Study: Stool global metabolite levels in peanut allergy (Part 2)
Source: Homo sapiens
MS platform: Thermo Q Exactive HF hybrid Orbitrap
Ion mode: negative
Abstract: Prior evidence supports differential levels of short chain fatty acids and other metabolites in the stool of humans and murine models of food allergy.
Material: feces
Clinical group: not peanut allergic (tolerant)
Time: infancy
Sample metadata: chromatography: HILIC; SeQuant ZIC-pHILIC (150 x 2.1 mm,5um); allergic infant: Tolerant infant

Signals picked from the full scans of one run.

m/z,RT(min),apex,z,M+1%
93.0176,3.93,5.8e4,-,-
96.2231,3.93,4.4e4,-,-
453.3221,3.95,2.9e5,-,-
171.0724,3.95,1.7e5,-,-
74.9896,3.95,5.9e4,-,-
77.9412,3.95,4.3e4,-,-
133.0319,3.98,1.1e5,-,-
88.0392,3.98,8.4e4,-,-
171.0114,3.98,7.9e4,-,-
277.1560,3.98,7.6e4,-,-
93.0003,3.98,5.6e4,-,-
486.2253,3.98,5.0e4,-,-
107.8780,3.98,4.4e4,-,-
121.7830,3.98,4.1e4,-,-
172.9907,4.00,2.1e5,-,-
322.1488,4.02,2.1e5,-,-
100.8190,4.02,1.7e5,-,-
115.0391,4.02,9.4e4,-,-
143.0707,4.05,1.4e5,-,-
147.0655,4.05,8.0e4,-,-
171.1382,4.05,7.6e4,-,-
92.0207,4.05,7.5e4,-,-
151.0395,4.05,6.0e4,-,-
96.2237,4.05,5.3e4,-,-
107.8819,4.07,6.8e4,-,-
228.1095,4.07,6.6e4,-,-
428.1935,4.07,6.4e4,-,-
96.2277,4.07,6.2e4,-,-
186.0768,4.07,6.2e4,-,-
263.0724,4.07,5.5e4,-,-
77.9432,4.07,4.3e4,-,-
86.3651,4.07,4.3e4,-,-
135.0732,4.10,1.0e5,-,-
91.0390,4.10,8.1e4,-,-
231.5890,4.10,6.3e4,-,-
138.0553,4.12,9.1e4,-,-
93.0179,4.12,5.8e4,-,-
234.1691,4.12,5.6e4,-,-
109.0286,4.15,8.4e4,-,-
159.0657,4.15,6.3e4,-,-
